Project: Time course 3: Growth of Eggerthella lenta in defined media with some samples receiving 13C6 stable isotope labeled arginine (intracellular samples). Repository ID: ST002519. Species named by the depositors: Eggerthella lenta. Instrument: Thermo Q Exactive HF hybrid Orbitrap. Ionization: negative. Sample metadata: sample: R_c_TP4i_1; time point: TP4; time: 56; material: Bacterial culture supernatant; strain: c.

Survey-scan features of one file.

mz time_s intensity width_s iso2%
217.8657 466 1.2e4 59 -
130.9922 466 1.1e4 4 -
108.9356 466 1.1e4 11 -
128.0717 466 1.0e4 35 -
132.8679 467 1.1e5 27 -
116.0123 467 1.2e4 17 -
258.9160 468 1.1e5 28 -
188.9333 468 3.7e4 52 -
136.8631 468 3.1e4 27 -
336.8591 468 2.3e4 7 -
340.8363 468 1.4e4 27 -
324.9085 468 1.3e4 13 -
474.8348 468 1.5e4 13 -
92.9291 468 1.3e4 26 -
403.8789 469 1.8e4 29 -
388.8421 469 1.6e4 29 -
289.8856 469 1.5e4 12 -
248.8874 469 1.3e4 18 -
119.9243 469 1.1e4 52 -
177.9032 470 1.3e5 70 -
123.0088 470 1.3e4 59 -
160.8421 470 1.1e4 5 -
335.8914 471 6.8e4 26 -
100.9519 471 5.6e4 17 -
91.0193 471 5.2e4 19 -
102.9488 471 4.6e4 94 -
116.9526 471 3.4e4 14 -
144.9433 471 1.9e4 18 -
206.9060 471 1.8e4 20 -
201.9577 471 1.4e4 32 -
260.9163 471 3.6e4 29 -
61.9969 471 2.0e4 23 -
142.9818 471 1.3e4 31 -
115.9430 472 9.8e4 10 -
91.0070 472 2.1e4 31 -
176.8953 473 1.0e4 24 -
190.9337 473 9.8e3 13 -
372.8084 474 1.6e4 13 -
135.8948 474 6.4e4 26 -
195.9059 474 6.0e4 56 -
199.8512 474 5.4e4 27 -
256.8465 474 3.3e4 24 -
178.9032 474 2.3e4 26 -
175.9303 474 1.6e4 42 -
173.8836 474 1.2e4 43 -
130.0510 475 1.3e5 10 -
229.9011 475 6.8e4 27 -
165.8945 475 5.4e4 29 -
200.8590 475 5.3e4 20 -
119.9076 475 4.8e4 28 -
294.8312 475 4.2e4 38 -
207.9313 475 3.2e4 28 -
132.9002 475 2.6e4 25 -
244.8487 475 2.3e4 7 -
137.8919 475 2.1e4 26 -
209.9192 475 1.9e4 23 -
183.9344 475 1.8e4 26 -
185.9113 475 1.6e4 28 -
217.8541 475 1.6e4 8 -
189.9213 475 1.5e4 7 -
201.8593 475 1.3e4 17 -
200.8513 475 1.2e4 32 -
217.9011 475 1.2e4 27 -
335.9123 475 1.2e4 8 -
112.0404 475 1.1e4 38 -
230.9013 475 1.1e4 23 -
286.8415 475 1.0e4 24 -
192.9289 476 7.8e4 63 -
118.9327 476 1.9e4 40 -
116.8976 476 1.2e4 26 -
284.8415 476 1.2e4 13 -
115.9256 477 4.2e4 26 -
196.8534 477 1.1e4 23 -
122.0248 477 1.0e4 50 -
228.9047 477 1.0e4 20 -
128.0378 477 9.9e3 10 -
216.8809 478 1.2e4 17 -
144.9319 480 1.7e4 12 -
146.9687 481 1.4e4 10 -
160.9356 482 7.7e4 92 -
216.8539 482 6.0e4 30 -
190.8885 482 2.1e4 68 -
100.9297 482 1.6e4 5 -
325.8625 482 3.0e4 26 -
386.8418 482 2.8e4 26 -
100.9358 482 2.6e4 3 -
115.9241 483 5.8e4 5 -
115.9270 483 2.5e4 15 -
115.9442 484 7.9e4 8 -
194.9243 484 3.3e4 27 -
408.8237 484 2.4e4 26 -
146.9980 484 1.8e4 22 -
191.9324 484 1.7e4 16 -
174.8873 484 1.6e4 10 -
197.8900 484 1.6e4 26 -
232.9445 484 1.3e4 14 -
307.8564 484 1.2e4 26 -
116.9444 484 1.1e4 28 -
161.9137 484 6.6e4 49 -
144.8927 484 3.7e4 14 -
90.9997 484 2.3e4 4 -
226.9094 484 2.1e4 18 -
189.9317 484 1.6e4 26 -
83.9309 484 1.3e4 11 -
161.9356 484 1.3e4 32 -
218.8536 484 1.1e4 32 -
153.8686 486 3.1e4 21 -
188.8878 486 1.7e4 43 -
117.9191 487 1.3e5 22 -
201.9062 487 8.0e4 59 -
116.0717 487 7.8e4 61 -
243.8995 487 3.8e4 20 -
100.9370 487 3.2e4 14 -
167.8368 487 3.2e4 9 -
155.8658 487 2.4e4 21 -
171.8318 487 2.2e4 7 -
100.9378 487 2.1e4 9 -
164.8976 487 2.0e4 13 -
143.9157 487 1.6e4 36 -
245.8951 487 1.4e4 18 -
116.9333 487 1.4e4 4 -
262.9120 487 1.3e4 28 -
238.9131 487 1.1e4 37 -
115.9160 487 3.1e4 13 -
169.8341 487 2.9e4 22 -
224.9087 487 2.5e4 62 -
237.8713 487 1.6e4 31 -
215.8688 487 1.5e4 13 -
68.0142 487 1.4e4 89 -
218.8766 487 1.3e4 7 -
295.8313 487 1.3e4 20 -
211.9148 487 1.0e4 17 -
267.8482 488 1.9e4 18 -
148.9391 488 1.1e4 50 -
290.8540 488 1.1e4 28 -
351.8681 488 1.1e4 31 -
115.8986 489 6.6e4 7 -
202.9067 489 1.3e4 25 -
279.8571 489 1.0e4 15 -
240.8711 490 2.1e4 66 -
194.8977 490 1.5e4 31 -
242.8732 490 1.1e4 66 -
173.9683 490 1.0e4 34 -
236.8706 491 1.1e4 46 -
203.0287 492 1.3e5 4 -
217.9759 492 5.8e4 4 -
259.0914 492 4.7e4 3 -
200.9736 492 4.1e4 4 -
257.9691 492 3.4e4 4 -
322.0135 492 2.5e4 4 -
331.9693 492 2.0e4 4 -
337.0343 492 2.0e4 3 -
262.9737 492 2.0e4 4 -
74.0248 492 1.9e4 7 -
238.0101 492 1.0e4 4 -
254.0260 493 4.6e4 5 -
138.9707 493 4.3e4 3 -
115.9427 493 4.1e4 4 -
176.0097 493 3.4e4 4 -
263.9816 493 2.5e4 4 -
231.9940 493 2.0e4 4 -
207.9472 493 1.5e4 4 -
326.9669 493 1.0e4 5 -
273.8913 493 7.0e4 68 -
115.8975 493 5.7e4 4 -
100.9154 493 4.4e4 14 -
231.8692 493 2.8e4 10 -
285.9634 493 2.1e4 5 -
353.9511 493 2.0e4 5 -
187.8889 493 1.6e4 45 -
196.9031 493 1.6e4 19 -
274.8913 493 1.6e4 16 -
312.9563 493 1.5e4 6 -
211.8856 493 1.4e4 15 -
128.0376 493 1.1e4 8 -
161.9031 493 1.0e4 21 -
192.9002 494 3.4e4 60 -
192.9115 494 2.0e4 41 -
238.8702 494 1.7e4 65 -
144.9302 494 1.7e4 16 -
165.0226 494 1.5e4 53 -
212.0191 494 1.5e4 44 -
128.0091 494 1.4e4 14 -
116.0128 494 1.3e4 16 -
327.8595 494 1.2e4 67 -
313.8374 494 1.1e4 31 -
116.0372 494 1.0e4 4 -
105.0194 494 9.9e3 26 -
100.9364 495 2.7e4 12 -
100.9530 495 2.5e4 8 -
146.9687 495 1.8e4 4 -
299.9193 495 6.8e4 50 -
115.9437 495 5.2e4 11 -
231.9974 496 2.1e4 10 -
408.8240 496 1.9e4 22 -
385.8735 496 1.4e4 53 -
196.8773 496 1.3e4 42 -
348.8596 496 1.1e4 47 -
239.8716 496 1.1e4 37 -
90.9869 498 3.0e4 9 -
159.8869 499 2.0e4 22 -
91.0199 499 5.0e4 5 -
219.9554 499 1.1e4 4 -
173.0932 500 1.2e4 7 -
254.9268 500 1.0e4 20 -
115.9155 501 1.7e4 8 -
248.8874 501 1.1e4 20 -
111.0201 502 1.2e5 45 -
387.1149 502 4.5e4 3 -
404.1051 502 2.1e4 4 -
113.0074 502 1.9e4 48 -
232.9448 502 1.4e4 20 -
234.8724 502 1.4e4 8 -
216.8809 502 1.3e4 14 -
128.0617 502 1.2e4 54 -
316.8748 502 1.1e4 20 -
212.0160 502 1.0e4 8 -
61.9870 503 1.7e4 12 -
325.8445 503 1.4e4 26 -
117.0432 503 1.3e4 16 -
238.9319 503 1.2e4 14 -
272.8833 503 9.8e3 16 -
136.8632 504 3.1e4 21 -
146.9347 504 2.4e4 19 -
221.8426 504 1.7e4 22 -
163.9289 504 1.2e4 42 -
115.9448 504 3.4e4 2 -
100.9159 504 1.9e4 20 -
100.9532 504 1.6e4 17 -
194.8558 504 1.5e4 14 -
100.9298 504 1.2e4 5 -
474.8347 504 1.2e4 14 -
228.9048 504 9.9e3 23 -
130.0510 505 1.3e5 14 -
169.8340 505 3.1e4 14 -
343.8939 505 1.6e4 21 -
171.8316 505 1.4e4 18 -
146.9233 506 3.3e4 10 -
90.9867 506 2.0e4 3 -
172.8680 506 1.3e4 26 -
333.9386 506 1.2e4 20 -
167.8368 507 3.0e4 18 -
170.8709 507 2.0e4 21 -
259.8165 507 1.6e4 41 -
245.8950 507 1.5e4 20 -
218.8767 507 1.1e4 13 -
196.8534 508 1.1e4 18 -
161.8847 508 1.1e4 21 -
119.9470 509 8.5e4 46 -
207.9187 509 5.1e4 24 -
180.8997 509 4.9e4 23 -
394.8911 509 4.2e4 22 -
257.8194 509 4.2e4 32 -
243.8995 509 3.6e4 21 -
367.9069 509 2.9e4 23 -
197.8900 509 2.2e4 21 -
162.8392 509 2.2e4 32 -
317.8305 509 2.2e4 32 -
159.9392 509 2.2e4 91 -
275.9062 509 2.1e4 21 -
116.9326 509 2.1e4 7 -
349.8676 509 2.1e4 23 -
112.9887 509 1.9e4 4 -
231.9942 509 1.8e4 8 -
98.9491 509 1.7e4 52 -
293.1763 509 1.6e4 70 -
411.8815 509 1.5e4 13 -
384.9360 509 1.4e4 10 -
164.0388 510 6.7e4 5 -
265.8512 510 2.7e4 59 -
160.8421 510 2.5e4 32 -
232.0263 510 2.3e4 5 -
115.9166 510 1.6e4 10 -
417.8551 510 1.3e4 20 -
332.8698 510 1.0e4 17 -
91.0074 510 2.0e4 5 -
212.1320 510 1.6e4 64 -
126.8811 510 1.0e4 46 -
368.8579 510 9.9e3 28 -
213.0495 511 4.7e4 4 -
300.9203 511 1.0e4 48 -
281.0369 512 1.5e4 3 -
230.0397 512 1.3e4 3 -
187.8611 514 4.5e4 22 -
212.1301 514 1.3e4 26 -
215.8769 514 7.1e4 56 -
231.9963 515 3.1e4 13 -
341.9999 515 2.9e4 4 -
186.9340 515 2.8e4 5 -
193.9314 515 2.1e4 3 -
307.9980 515 2.1e4 5 -
231.9183 515 2.0e4 8 -
411.9827 515 2.0e4 5 -
249.9659 515 1.9e4 5 -
221.9030 515 1.8e4 5 -
339.9352 515 1.8e4 5 -
257.8568 515 1.3e4 19 -
117.0432 515 1.1e4 8 -
312.9511 515 1.0e4 3 -
220.9505 515 1.0e4 5 -
311.9409 515 1.0e4 5 -
248.9220 516 1.3e5 5 -
231.0600 516 9.7e4 3 -
186.9579 516 7.2e4 3 -
203.9602 516 6.8e4 5 -
240.0104 516 4.3e4 5 -
244.9634 516 4.1e4 3 -
161.9940 516 4.0e4 5 -
243.9532 516 3.5e4 5 -
271.9479 516 2.8e4 5 -
185.9474 516 2.5e4 5 -
309.0029 516 2.4e4 3 -
299.0477 516 2.3e4 3 -
203.9369 516 1.8e4 4 -
317.9533 516 1.7e4 5 -
298.9406 516 1.7e4 5 -
376.9905 516 1.7e4 3 -
223.9943 516 1.7e4 4 -
159.9706 516 1.6e4 3 -
217.8543 516 1.1e4 16 -
375.9855 516 9.9e3 4 -
204.9322 516 9.9e3 17 -
251.9661 516 9.8e3 4 -
316.9095 517 3.6e4 40 -
146.9324 517 2.6e4 20 -
147.0004 517 2.0e4 14 -
147.9630 517 1.7e4 17 -
116.9970 517 1.2e4 29 -
115.9235 517 3.8e4 5 -
116.9526 517 2.0e4 4 -
146.9725 517 1.7e4 11 -
113.9262 519 1.2e5 4 -
136.9098 519 1.6e4 33 -
197.8523 519 1.3e4 32 -
164.9571 520 4.0e4 33 -
394.8909 520 3.3e4 8 -
243.8995 520 3.2e4 7 -
172.8302 520 2.0e4 8 -
131.0462 520 1.4e4 5 -
170.8334 520 3.2e4 25 -
226.9094 520 1.9e4 7 -
169.8340 520 1.7e4 6 -
332.8699 520 1.4e4 6 -
146.9730 520 1.3e4 7 -
232.8538 520 1.2e4 10 -
171.8315 520 1.0e4 5 -
121.9440 521 2.7e4 33 -
189.8580 521 2.5e4 30 -
384.9357 521 1.2e4 6 -
232.9449 521 1.2e4 8 -
214.8800 522 4.4e4 34 -
255.8224 522 4.0e4 9 -
140.9862 522 3.3e4 89 -
315.8336 522 3.3e4 41 -
168.8363 522 2.2e4 26 -
116.0580 522 1.1e4 44 -
285.9640 522 1.0e4 3 -
214.0334 523 5.7e4 3 -
236.0154 523 4.3e4 3 -
245.9709 523 3.4e4 3 -
231.0237 523 2.7e4 4 -
219.8455 523 2.2e4 7 -
313.9583 523 1.8e4 3 -
168.0277 523 1.7e4 3 -
381.9461 523 1.6e4 3 -
472.8345 523 1.5e4 7 -
216.8768 523 1.5e4 18 -
167.8367 523 1.4e4 6 -
195.8554 523 1.1e4 25 -
128.0089 523 1.0e4 45 -
265.9507 523 1.0e4 7 -
115.9251 525 3.7e4 23 -
378.0511 525 3.3e4 7 -
61.9970 525 2.8e4 13 -
115.9262 525 1.6e4 3 -
249.9424 525 1.5e4 6 -
361.0222 526 1.3e5 4 -
111.0200 526 1.1e5 32 -
210.0652 526 9.7e4 4 -
230.0239 526 6.2e4 4 -
188.9416 526 5.9e4 5 -
439.1539 526 5.2e4 4 -
185.9474 526 4.0e4 4 -
175.0855 526 3.9e4 4 -
288.0816 526 3.6e4 2 -
212.0633 526 3.3e4 4 -
180.1086 526 3.1e4 4 -
456.1442 526 2.9e4 3 -
225.0618 526 2.7e4 4 -
455.9941 526 2.3e4 7 -
157.9314 526 2.0e4 5 -
429.1251 526 1.9e4 3 -
135.0107 526 1.9e4 56 -
189.9403 526 1.7e4 5 -
429.0099 526 1.7e4 4 -
143.9520 526 1.6e4 6 -
327.0539 526 1.5e4 6 -
441.0787 526 1.5e4 3 -
491.1259 526 1.3e4 3 -
267.9530 526 1.3e4 7 -
